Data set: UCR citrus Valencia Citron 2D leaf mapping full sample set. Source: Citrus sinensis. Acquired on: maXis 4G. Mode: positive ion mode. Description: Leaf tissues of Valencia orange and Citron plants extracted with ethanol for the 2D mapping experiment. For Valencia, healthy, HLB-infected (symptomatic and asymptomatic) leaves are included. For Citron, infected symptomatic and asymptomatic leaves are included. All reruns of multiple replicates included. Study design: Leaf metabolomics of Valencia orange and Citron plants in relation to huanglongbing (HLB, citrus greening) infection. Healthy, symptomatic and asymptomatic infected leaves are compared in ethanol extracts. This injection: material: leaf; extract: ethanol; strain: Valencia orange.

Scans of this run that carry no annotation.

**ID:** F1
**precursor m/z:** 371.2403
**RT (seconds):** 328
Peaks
145.0463		37
175.1337		32
197.0102		25
231.0422		25
244.1495		31
262.9276		33
278.1383		37
296.1600		38
345.2037		39
353.2769		29
355.0595		26
355.2207		28
369.2166		30
371.2413		999
END

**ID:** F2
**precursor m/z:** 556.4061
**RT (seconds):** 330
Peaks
117.0895		904
177.0551		200
233.1791		315
247.0939		179
279.1034		221
286.9772		273
348.9110		200
357.1151		263
369.8501		284
403.9355		210
408.9308		294
457.0732		252
526.0549		200
556.4053		999
END

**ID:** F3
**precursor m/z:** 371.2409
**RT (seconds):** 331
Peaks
112.9896		49
177.0545		28
179.0056		61
208.9018		51
210.9054		56
259.0397		69
275.1510		41
343.0780		51
355.1232		41
371.2410		999
END

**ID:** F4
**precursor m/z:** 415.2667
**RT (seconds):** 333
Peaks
97.0144		111
124.9927		83
143.0927		75
167.1035		52
174.0422		95
183.0655		115
257.0015		139
311.1567		95
327.9005		67
337.8107		79
370.8858		103
413.2459		75
415.2700		999
END

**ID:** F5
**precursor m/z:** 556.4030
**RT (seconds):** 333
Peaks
79.0562		415
117.0939		714
118.0922		428
163.0290		376
175.1392		714
205.0822		441
231.1449		311
291.0511		402
291.2207		441
297.2079		415
309.1953		376
349.2537		441
414.9781		454
556.4099		999
END

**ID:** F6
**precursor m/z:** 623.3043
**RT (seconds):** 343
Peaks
245.9385		52
247.1229		37
286.9326		41
315.1415		46
321.2447		51
323.1472		999
324.1463		390
412.8450		54
438.4468		59
448.8586		44
516.5804		41
579.0516		39
610.7099		37
621.4269		135
END

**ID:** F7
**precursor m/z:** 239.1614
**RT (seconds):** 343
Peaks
113.0602		83
131.0882		64
135.0782		117
157.1256		88
167.1123		67
177.0644		69
177.0952		93
193.0685		93
196.9805		72
209.1096		67
212.8654		67
217.0873		75
229.0285		93
239.1637		999
END

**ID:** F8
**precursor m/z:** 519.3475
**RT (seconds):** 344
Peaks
136.0070		24
233.0355		24
236.9433		41
247.1929		30
263.0402		37
315.8525		28
323.1655		32
350.0341		25
379.0868		25
507.3921		26
507.4960		31
517.3309		165
517.3696		29
519.3483		999
END

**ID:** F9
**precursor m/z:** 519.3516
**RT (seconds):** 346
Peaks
132.9880		22
178.9990		21
230.9308		19
233.1744		23
265.2115		20
274.0079		20
401.1271		19
411.0764		20
426.9916		19
427.0436		24
452.1071		19
498.4903		21
517.3322		105
519.3514		999
END

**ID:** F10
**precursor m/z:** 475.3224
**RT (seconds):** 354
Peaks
120.0760		109
151.0760		121
188.0673		90
244.0016		86
261.1820		70
359.8809		70
359.9541		101
375.1305		66
377.3432		101
398.8444		86
424.1587		74
429.1641		94
472.2369		125
475.3234		999
END

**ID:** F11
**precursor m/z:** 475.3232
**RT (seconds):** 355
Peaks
173.0790		61
174.8998		52
213.1096		56
219.0925		59
272.1205		54
285.1858		71
303.8595		76
326.1497		106
358.0216		79
455.3526		59
458.1544		61
473.0342		61
473.3165		64
475.3259		999
END

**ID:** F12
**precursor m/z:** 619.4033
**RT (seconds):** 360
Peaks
162.1321		55
209.0368		76
244.9210		46
268.8871		55
271.0944		46
297.0284		63
317.1985		51
337.0651		61
392.1078		78
429.1585		53
471.0943		78
587.4157		46
617.3895		346
619.4007		999
END

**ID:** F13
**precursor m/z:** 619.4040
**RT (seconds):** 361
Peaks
117.0935		21
175.1310		18
316.2790		31
323.1421		25
383.2219		21
402.9662		20
403.1758		20
408.4915		25
466.3909		19
563.9368		25
602.3185		20
616.4730		31
617.3894		138
619.4009		999
END

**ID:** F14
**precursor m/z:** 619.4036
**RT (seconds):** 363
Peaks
84.0789		13
230.0989		12
282.9553		13
411.1128		13
491.0827		12
528.0793		12
541.2054		12
557.4509		13
558.5366		13
571.3784		12
587.9940		14
617.3854		67
617.4445		26
619.4037		999
END

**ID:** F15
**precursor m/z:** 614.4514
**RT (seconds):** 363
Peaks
115.0742		641
207.0521		692
227.1346		666
230.1702		564
255.0263		615
287.1154		820
291.2119		718
301.0462		589
422.0964		666
458.2072		564
483.8953		999
526.9875		641
543.3688		794
559.4757		615
END

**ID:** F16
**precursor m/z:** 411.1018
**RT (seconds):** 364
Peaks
101.0935		704
115.0794		999
117.0934		681
119.0835		840
175.1383		795
179.0821		635
202.1046		681
277.1568		635
291.9623		635
315.3850		681
350.1662		658
358.9534		704
364.1181		658
395.1351		999
END

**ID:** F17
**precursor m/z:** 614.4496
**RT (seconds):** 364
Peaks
101.0953		207
175.1260		283
233.1843		264
249.0797		151
291.2234		207
292.2026		179
347.0448		245
377.0088		189
429.1842		179
451.0450		217
539.8347		264
596.1989		207
612.4321		189
614.4513		999
END

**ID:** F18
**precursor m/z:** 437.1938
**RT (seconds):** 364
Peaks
199.1373		71
234.1255		76
247.0796		50
265.1065		92
289.0502		84
303.1221		118
331.1590		50
373.8439		122
393.8250		84
426.8703		118
435.1608		76
437.1974		999
END

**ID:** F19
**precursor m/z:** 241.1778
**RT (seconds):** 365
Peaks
81.0060		95
81.0309		999
82.0357		67
99.0413		74
109.0600		109
110.0708		324
119.0867		81
139.0707		654
142.0576		137
153.0878		566
155.0867		84
212.1318		77
228.0950		81
241.1757		183
END

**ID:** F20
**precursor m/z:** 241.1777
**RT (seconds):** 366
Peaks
81.0310		999
81.0926		74
110.0724		107
139.0709		289
139.9561		47
142.0594		109
153.0883		202
154.0816		64
155.9776		60
183.1370		78
204.0316		62
224.0172		53
226.0339		45
241.1766		85
END

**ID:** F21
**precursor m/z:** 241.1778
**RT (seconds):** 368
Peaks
81.0308		999
82.0415		31
110.0733		30
130.9972		28
134.0714		23
139.0734		264
142.0587		106
150.9666		26
153.0892		208
157.0885		35
161.0628		37
163.0703		26
END

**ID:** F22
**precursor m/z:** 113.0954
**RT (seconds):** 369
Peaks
95.0848		223
113.0959		999
END

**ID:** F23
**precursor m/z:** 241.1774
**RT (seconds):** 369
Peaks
81.0313		999
82.0340		111
99.0430		67
123.1175		91
139.0755		603
142.0573		96
153.0864		417
168.1134		91
177.9558		75
177.9804		62
183.1368		148
184.1377		57
236.0857		75
241.1755		292
END

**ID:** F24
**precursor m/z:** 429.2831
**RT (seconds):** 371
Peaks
81.0320		80
119.0849		67
126.0285		170
135.0804		65
139.0706		60
167.1026		125
225.1486		255
331.8970		70
337.8378		62
352.9364		77
387.8489		60
415.2135		110
427.2803		125
429.2807		999
END

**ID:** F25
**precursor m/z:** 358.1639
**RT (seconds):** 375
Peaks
147.0312		83
149.0157		40
156.0353		116
161.0328		86
175.0552		73
176.9980		38
246.9755		33
277.1433		199
285.0317		43
334.9628		81
335.1911		33
354.0205		35
356.3519		43
358.1634		999
END

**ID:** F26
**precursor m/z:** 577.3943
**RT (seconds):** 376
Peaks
133.1046		29
245.9559		26
342.8539		32
363.1474		31
400.1214		37
434.0320		37
441.1633		32
467.2173		40
476.7430		25
497.6817		29
500.5071		44
546.1760		31
575.3758		135
577.3914		999
END

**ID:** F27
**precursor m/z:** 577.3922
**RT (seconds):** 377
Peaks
134.0708		25
223.0556		24
285.1681		20
297.1389		24
385.1545		20
504.2181		21
521.2753		26
532.0099		21
539.7394		20
545.4497		24
573.4363		24
574.4362		29
575.3769		117
577.3906		999
END

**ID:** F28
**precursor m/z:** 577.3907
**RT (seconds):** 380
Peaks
124.9975		47
218.9891		33
228.1326		47
239.9527		44
265.9470		80
285.1619		51
328.8812		37
362.8551		44
367.1707		42
385.0067		54
429.2744		42
502.8391		49
575.3729		150
577.3936		999
END

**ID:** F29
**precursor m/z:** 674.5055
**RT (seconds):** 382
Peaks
117.0900		848
159.1402		454
202.0475		379
233.1741		318
348.1302		288
357.9801		409
454.5326		303
455.1791		363
488.9351		484
586.3455		348
587.0202		348
609.2029		288
635.2488		394
674.5143		999
END

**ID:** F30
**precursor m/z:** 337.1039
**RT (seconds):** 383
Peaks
99.0519		107
114.9751		125
118.9224		134
170.9890		107
177.0577		116
200.9996		103
207.0082		130
216.9670		130
263.1965		112
312.1542		157
317.8796		139
335.2124		452
335.2579		116
337.1058		999
END

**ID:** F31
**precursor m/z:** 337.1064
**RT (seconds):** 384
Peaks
81.0704		165
101.1063		99
119.0849		109
120.0897		83
128.0617		79
153.1287		79
219.1774		83
223.0599		155
261.9330		146
285.2136		76
290.1316		93
292.0625		79
335.2286		192
337.1053		999
END

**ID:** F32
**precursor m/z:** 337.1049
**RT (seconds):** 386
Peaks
102.0931		134
112.0753		115
173.1515		107
179.1162		122
200.8595		91
206.0855		95
232.9368		115
236.1353		91
245.0315		118
268.9966		138
279.1888		95
289.9548		95
306.0865		91
337.1071		999
END

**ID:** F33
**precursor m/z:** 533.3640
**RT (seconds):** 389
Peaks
233.9098		100
250.0888		107
295.1847		90
331.1839		79
347.1642		86
353.9323		111
371.8621		90
399.9527		79
499.5087		82
509.0124		100
530.9927		104
531.2787		100
531.3500		100
533.3627		999
END

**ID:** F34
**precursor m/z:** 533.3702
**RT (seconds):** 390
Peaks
187.0418		59
257.0099		66
273.1602		49
284.2093		87
309.8769		80
324.1100		66
330.9143		66
366.9257		80
392.7909		77
452.5346		171
460.0499		80
481.7872		91
513.6038		112
533.3658		999
END

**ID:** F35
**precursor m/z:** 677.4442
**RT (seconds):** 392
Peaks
117.0919		39
269.1236		43
300.9879		33
327.1641		50
422.9665		43
429.2823		60
489.7594		41
545.3181		52
547.1664		45
581.4223		33
600.8244		31
671.7971		31
675.4398		232
677.4409		999
END

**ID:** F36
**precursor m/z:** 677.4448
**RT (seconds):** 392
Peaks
177.0518		32
260.9221		38
347.8719		29
400.8347		35
412.9781		42
481.9180		29
506.5848		29
520.8247		29
527.4393		35
617.2277		34
620.4482		36
675.4247		107
675.4785		34
677.4440		999
END

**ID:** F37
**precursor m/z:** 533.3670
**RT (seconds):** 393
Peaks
175.1351		119
326.9767		43
388.1663		63
403.9852		50
478.7478		76
480.5692		79
509.0825		63
519.0186		46
527.9987		89
530.1886		53
531.3511		205
533.3694		999
END

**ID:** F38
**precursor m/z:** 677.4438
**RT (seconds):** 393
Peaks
265.3163		23
268.1570		26
283.9563		34
316.9006		31
319.9813		40
329.1991		23
337.0700		22
356.1718		22
487.1629		35
549.3699		25
573.0516		26
640.1484		23
675.4234		53
677.4443		999
END

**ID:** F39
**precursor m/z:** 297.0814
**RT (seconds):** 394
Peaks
83.0853		153
183.0505		137
225.0428		354
229.0036		174
263.1012		137
265.0210		333
267.0016		999
267.9900		174
268.0254		169
281.0490		455
282.0500		333
282.9835		148
283.0265		211
284.0280		217
END

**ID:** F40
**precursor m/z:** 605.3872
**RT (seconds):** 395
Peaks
127.0904		53
139.0062		67
225.0128		53
257.9619		95
312.2254		53
335.1346		53
358.7359		70
360.9478		62
394.0317		53
433.0584		70
524.9907		70
530.6280		56
586.1853		137
605.3851		999
END

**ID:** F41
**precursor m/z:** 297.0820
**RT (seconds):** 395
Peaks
191.0005		78
207.0320		98
225.0423		320
226.0440		84
227.0251		120
248.9898		199
265.0186		256
266.9992		746
267.9990		168
281.0497		478
282.0510		200
283.0296		999
284.0315		272
285.0297		77
END

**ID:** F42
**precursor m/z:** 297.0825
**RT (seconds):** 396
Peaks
209.0116		219
225.0409		414
226.0417		128
227.0221		175
228.9987		170
248.9899		147
265.0189		315
266.9991		958
267.9973		161
281.0514		668
282.0482		105
283.0308		999
284.0298		331
285.0246		154
END

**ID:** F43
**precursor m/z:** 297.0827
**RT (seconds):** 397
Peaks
191.0003		190
209.0129		127
223.0230		134
225.0423		799
227.0388		184
229.0041		150
248.9865		249
265.0204		315
266.9961		824
281.0489		698
282.0487		197
283.0296		999
284.0301		489
297.0793		177
END

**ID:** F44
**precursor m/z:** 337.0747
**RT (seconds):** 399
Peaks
84.9645		59
143.0980		105
171.1143		75
177.0576		81
189.1252		46
243.8925		54
265.0058		67
266.1307		54
295.1405		100
314.9579		59
319.0155		40
335.3135		38
337.0779		999
END

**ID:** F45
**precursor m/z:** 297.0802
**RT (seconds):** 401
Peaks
151.1159		454
156.0426		441
156.1021		415
196.9840		441
205.0202		467
209.0071		649
215.0236		428
225.0450		999
247.1974		402
266.9934		597
280.9706		519
281.0515		688
281.1350		441
283.0330		597
END

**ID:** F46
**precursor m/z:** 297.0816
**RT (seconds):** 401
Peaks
137.1284		508
154.9566		559
177.9550		525
207.0475		559
243.1472		508
245.1408		508
249.9890		643
263.1626		525
265.0284		525
276.1357		508
281.0551		898
281.1442		559
283.0271		643
284.0302		999
END

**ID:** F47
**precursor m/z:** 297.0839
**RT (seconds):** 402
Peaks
91.0527		666
135.0839		619
170.9845		785
180.9657		833
223.0610		904
229.9998		642
249.0481		880
254.0132		999
262.9857		619
266.9989		999
271.0845		880
272.1377		738
284.9704		761
291.0523		666
END

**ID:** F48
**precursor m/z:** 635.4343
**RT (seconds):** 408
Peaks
224.9995		51
314.8749		49
390.8557		67
397.9501		35
439.9755		51
444.9875		37
466.0621		52
506.3275		35
522.3556		115
551.5040		44
617.1332		49
633.2776		57
633.3858		62
635.4318		999
END

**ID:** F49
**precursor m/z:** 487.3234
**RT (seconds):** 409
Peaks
251.2135		94
256.9142		131
323.8371		98
341.2377		84
367.8246		103
369.2262		108
396.4140		98
403.1401		131
405.2090		117
416.8348		103
427.7513		103
436.0668		145
485.1136		131
487.3184		999
END

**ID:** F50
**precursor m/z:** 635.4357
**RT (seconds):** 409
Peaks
161.0501		55
218.1005		68
239.0944		52
259.1982		55
278.9431		43
369.1706		45
435.9416		43
437.7496		43
473.1883		45
602.9037		41
603.4539		59
618.0722		43
633.4129		141
635.4328		999
END

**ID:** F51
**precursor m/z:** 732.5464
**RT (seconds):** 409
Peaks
117.0918		999
139.0725		177
262.9744		215
291.2138		146
350.2650		138
363.2036		169
429.3102		223
450.0864		161
465.3295		184
588.2145		177
622.9384		161
700.4891		161
729.4285		154
732.5534		853
END

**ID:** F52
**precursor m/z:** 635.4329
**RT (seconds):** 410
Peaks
118.1050		26
155.9224		21
226.0151		29
349.2628		26
459.7019		33
476.0985		24
515.3563		29
557.5049		24
562.2210		27
567.0032		19
580.1323		26
632.3646		26
633.4176		113
635.4335		999
END

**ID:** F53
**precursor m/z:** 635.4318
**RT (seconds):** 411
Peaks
224.1292		41
299.9096		41
317.8255		36
339.1784		55
430.2854		39
431.7680		42
469.3903		41
504.9451		62
553.1467		37
597.3892		36
619.7700		44
632.3851		55
633.4139		125
635.4337		999
END

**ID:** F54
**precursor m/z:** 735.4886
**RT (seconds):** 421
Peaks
165.1502		44
420.2892		56
437.2083		35
488.7618		42
493.2089		47
500.0030		47
547.2499		40
611.1418		35
621.2373		39
732.5329		37
733.2150		37
733.4650		88
733.6118		49
735.4827		999
END

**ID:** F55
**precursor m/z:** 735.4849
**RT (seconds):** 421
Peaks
224.1326		34
297.0657		28
301.1009		29
307.0075		25
315.1713		25
322.8990		33
325.1440		25
327.1422		29
412.6990		25
513.2960		28
596.1697		32
732.4707		39
733.4749		148
735.4874		999
END

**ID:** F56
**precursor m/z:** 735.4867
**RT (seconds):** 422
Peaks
118.0005		17
133.0946		19
324.9859		19
363.9093		20
460.9368		18
501.3007		19
513.1553		29
551.8196		19
573.8742		30
575.9392		18
616.8475		18
715.5387		19
733.4667		70
735.4876		999
END

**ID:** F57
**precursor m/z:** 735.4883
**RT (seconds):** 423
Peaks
234.1816		17
263.8168		17
271.1512		22
327.0461		21
419.2999		24
494.9771		18
529.1815		18
538.6480		19
573.0639		20
586.1124		17
602.9738		24
731.5233		17
733.4755		82
735.4843		999
END

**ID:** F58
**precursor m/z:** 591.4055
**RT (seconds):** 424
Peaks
233.1782		72
254.9063		72
308.9097		84
331.2119		72
333.2133		84
356.9964		84
404.9932		53
421.0051		68
426.8381		87
482.2571		87
494.0212		91
537.9683		80
588.3858		49
591.4105		999
END

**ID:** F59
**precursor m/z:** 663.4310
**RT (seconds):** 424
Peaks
116.0032		85
211.0124		85
250.9235		77
286.9897		73
312.8935		100
432.5194		81
458.9632		69
496.3117		77
553.8193		81
569.7341		92
591.4014		65
603.3789		77
620.0277		104
663.4301		999
END

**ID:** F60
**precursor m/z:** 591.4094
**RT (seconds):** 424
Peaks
263.0634		82
366.0031		93
376.1265		63
398.0872		85
420.9701		100
552.0476		48
558.7595		82
588.4596		67
589.3152		67
589.3867		41
589.7086		93
591.4106		999
END

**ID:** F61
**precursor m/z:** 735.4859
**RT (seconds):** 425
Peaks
137.0063		25
230.0329		23
231.2046		28
312.2662		28
312.9923		31
349.2346		30
425.1481		36
475.3010		35
508.1087		25
552.3945		36
633.8563		29
656.0514		25
733.4560		59
735.4860		999
END

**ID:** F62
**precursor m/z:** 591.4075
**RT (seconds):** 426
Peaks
154.9419		64
203.1604		88
276.1677		55
287.8786		58
338.1136		73
345.0415		64
357.1067		58
361.0339		107
396.8301		146
424.8836		73
479.2699		61
498.1638		61
547.0682		82
591.4067		999
END

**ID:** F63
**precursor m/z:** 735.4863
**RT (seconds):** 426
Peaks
127.0428		46
233.0441		45
279.9129		41
499.9662		31
507.5024		54
508.0272		32
530.7316		34
555.3632		49
564.8012		30
658.0782		45
674.0485		38
687.2798		32
733.4604		45
735.4865		999
END

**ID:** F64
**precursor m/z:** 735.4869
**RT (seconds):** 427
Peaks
81.0705		52
201.0055		70
201.8479		56
249.0596		79
276.0754		61
293.8991		65
331.2032		50
341.2107		54
357.1422		52
567.1430		65
618.8636		56
639.2375		52
729.6541		52
735.4847		999
END

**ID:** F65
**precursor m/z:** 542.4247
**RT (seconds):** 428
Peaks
117.0903		672
175.1344		309
177.0673		336
259.0864		200
275.1642		309
288.1298		200
291.2149		327
302.0649		200
370.0026		254
453.9349		209
456.0613		300
499.0109		372
507.4950		390
542.4193		999
END

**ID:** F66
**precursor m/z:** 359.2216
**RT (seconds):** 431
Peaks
121.0970		92
165.0221		101
178.9552		97
206.8752		87
211.0250		78
225.0798		101
229.0774		83
234.1298		124
241.1608		74
265.2413		175
301.1335		69
312.0029		138
317.2163		110
359.2222		999
END

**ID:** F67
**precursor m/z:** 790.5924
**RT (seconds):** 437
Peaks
117.0929		356
175.1357		217
233.1738		271
234.9131		217
324.0389		209
331.0873		194
373.1872		194
407.1809		999
441.4259		225
453.0186		194
567.2621		186
655.7906		225
732.2009		302
774.5747		248
END

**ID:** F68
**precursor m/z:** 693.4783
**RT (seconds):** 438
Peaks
147.0047		88
214.9522		74
256.9219		116
369.2321		91
377.1694		88
387.2367		98
389.1820		102
420.1974		74
446.7626		140
513.8936		91
546.9021		81
580.0836		77
691.4556		123
693.4797		999
END

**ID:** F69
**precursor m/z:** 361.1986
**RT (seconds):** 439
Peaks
105.0437		63
131.0813		48
137.9147		45
166.0897		48
210.9130		45
226.1456		50
244.9608		50
247.2042		51
249.9682		50
274.9282		48
303.0278		61
317.0238		63
359.1076		58
361.2001		999
END

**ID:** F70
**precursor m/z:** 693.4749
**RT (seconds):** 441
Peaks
117.0855		32
270.9263		44
349.2457		36
431.2095		53
482.0663		44
499.1859		42
546.6451		47
554.8810		35
585.8823		39
613.2719		35
649.0636		44
679.7725		38
691.4685		210
693.4724		999
END

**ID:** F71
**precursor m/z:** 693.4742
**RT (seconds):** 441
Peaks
98.9763		42
182.9524		56
267.0860		47
348.8714		42
384.3626		33
455.0930		49
455.8488		43
472.0895		40
515.0562		40
552.6207		51
680.1099		34
691.3959		34
691.4612		172
693.4756		999
END

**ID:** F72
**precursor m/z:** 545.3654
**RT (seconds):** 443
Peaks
224.1648		94
303.1676		78
368.9717		132
371.9253		78
395.4807		94
473.9666		81
475.0713		91
477.9816		85
501.2253		81
507.4906		88
526.9754		88
543.1208		94
543.3619		88
545.3644		999
END

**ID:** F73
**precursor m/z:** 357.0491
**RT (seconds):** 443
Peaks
93.0707		619
133.0662		580
153.0071		580
169.0498		739
187.0110		659
274.2349		640
278.1414		699
294.1990		619
296.3088		679
304.2362		619
324.9868		999
337.1795		619
341.0337		679
355.2265		599
END

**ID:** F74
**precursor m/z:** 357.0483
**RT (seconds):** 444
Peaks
95.0851		419
132.8857		467
144.0028		387
173.0952		403
176.0013		435
179.1517		403
192.0938		516
245.2258		693
311.9668		419
313.8882		435
321.0506		403
329.1549		403
341.0200		951
342.9965		999
END

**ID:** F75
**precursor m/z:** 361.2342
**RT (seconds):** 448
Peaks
80.9488		101
97.0804		83
157.0554		93
186.9000		68
202.1110		108
270.9109		115
274.1693		97
319.0804		50
319.1886		108
336.8738		54
339.8625		108
359.1775		119
359.2722		54
361.2378		999
END

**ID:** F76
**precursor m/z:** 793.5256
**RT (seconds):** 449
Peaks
356.9783		39
363.8564		46
371.2501		44
409.1313		48
443.2054		43
479.5289		38
553.3849		41
575.3813		39
664.4858		44
789.6009		46
791.4247		41
791.4673		62
791.5168		74
793.5300		999
END

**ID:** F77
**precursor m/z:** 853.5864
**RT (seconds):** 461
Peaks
159.1373		38
175.1277		61
176.9110		35
216.9531		49
240.1360		35
256.9662		39
268.9445		39
343.9629		48
431.9621		38
531.2326		35
808.0018		90
809.0098		41
850.6318		49
853.5878		999
END

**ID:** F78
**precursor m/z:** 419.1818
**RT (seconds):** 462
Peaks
95.0827		135
117.0874		135
173.1205		76
175.1304		148
179.1433		76
183.9137		89
223.0526		89
266.0885		93
333.9503		89
354.2791		97
397.9914		106
405.1975		110
417.2761		102
419.1830		999
END

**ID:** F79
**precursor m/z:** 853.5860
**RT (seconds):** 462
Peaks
159.1138		34
165.1293		25
176.1357		59
182.9680		21
195.1433		31
246.9192		51
273.2050		21
275.1892		25
367.4103		37
568.1706		27
675.9853		27
807.9995		63
808.3124		40
853.5866		999
END

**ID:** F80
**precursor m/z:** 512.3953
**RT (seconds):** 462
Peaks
178.1227		107
255.2314		327
261.0681		146
263.9553		146
272.2533		156
312.2893		914
313.2137		96
338.3134		149
367.1761		110
375.0742		117
429.3379		188
443.2211		128
495.4289		132
512.4016		999
END

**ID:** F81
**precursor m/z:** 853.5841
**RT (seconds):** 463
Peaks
163.9409		20
233.9889		17
319.9526		17
357.1898		18
419.1856		28
516.7181		24
618.2365		18
673.1557		18
674.3431		16
808.0035		59
809.0163		29
849.6287		52
851.6304		22
853.5871		999
END

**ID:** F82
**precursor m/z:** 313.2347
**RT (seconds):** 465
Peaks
81.0318		999
110.0693		103
139.0718		571
140.0768		111
149.0559		136
153.0906		285
195.0275		118
211.1308		118
223.0654		118
255.1945		375
280.9146		114
311.1947		128
311.6904		150
313.2308		681
END

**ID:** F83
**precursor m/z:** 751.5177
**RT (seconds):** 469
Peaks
139.0769		52
159.0737		52
176.9979		37
194.1244		37
229.0171		52
351.2487		36
362.2359		37
401.1829		37
422.3107		48
437.0581		36
505.3854		37
622.4006		43
749.5015		153
751.5182		999
END

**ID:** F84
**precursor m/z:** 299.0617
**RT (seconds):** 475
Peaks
107.0850		50
163.0431		73
178.9321		52
193.1441		54
205.1236		52
227.9550		60
229.0319		60
239.0772		58
267.0012		52
281.0630		103
281.9177		52
282.0538		84
294.9192		65
299.0623		999
END

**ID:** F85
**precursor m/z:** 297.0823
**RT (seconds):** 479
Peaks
191.0034		206
209.0137		240
223.0293		152
225.0448		492
226.0439		155
227.0202		191
248.9866		179
265.0207		316
267.0035		410
267.9979		270
281.0539		841
282.0528		200
283.0344		999
284.0305		377
END

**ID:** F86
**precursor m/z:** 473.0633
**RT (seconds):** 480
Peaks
150.9734		105
206.9811		89
223.0361		78
241.0240		177
298.0416		102
315.0387		403
317.0277		325
413.0871		115
427.0636		252
428.0566		126
429.0525		86
445.0696		999
446.0694		298
448.0413		78
END

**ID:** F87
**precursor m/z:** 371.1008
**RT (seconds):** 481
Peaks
91.0531		90
95.0165		99
153.0202		125
167.0543		108
240.9438		155
268.9929		108
272.9657		95
284.8789		121
285.0080		848
286.0060		194
299.0583		172
351.0732		103
355.0657		999
369.2198		90
END

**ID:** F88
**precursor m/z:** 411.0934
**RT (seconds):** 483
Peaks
183.0314		359
229.0732		410
273.1060		333
312.8845		436
325.1523		564
352.8724		538
370.1216		999
397.2940		410
400.1464		615
END

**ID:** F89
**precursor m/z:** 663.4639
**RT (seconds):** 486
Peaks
188.9141		42
218.9898		44
237.0865		39
349.1418		52
371.2228		37
481.4687		79
525.3682		48
534.3892		42
559.1680		39
564.1179		46
564.9329		56
582.2311		42
661.4498		266
663.4711		999
END

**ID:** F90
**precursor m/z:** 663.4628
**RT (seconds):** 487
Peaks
109.1017		42
237.0052		30
258.1192		31
282.8289		28
297.2635		39
371.2428		35
416.3080		34
486.1515		28
494.2837		31
655.3950		31
659.4921		34
660.5336		36
661.4496		73
663.4629		999
END

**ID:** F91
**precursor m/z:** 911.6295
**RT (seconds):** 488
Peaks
269.0997		43
285.0282		45
287.1208		43
394.0909		39
430.8434		55
635.9946		41
670.1682		49
703.1967		45
725.8566		59
742.9277		45
785.0420		65
816.3929		45
898.3580		43
911.6251		999
END
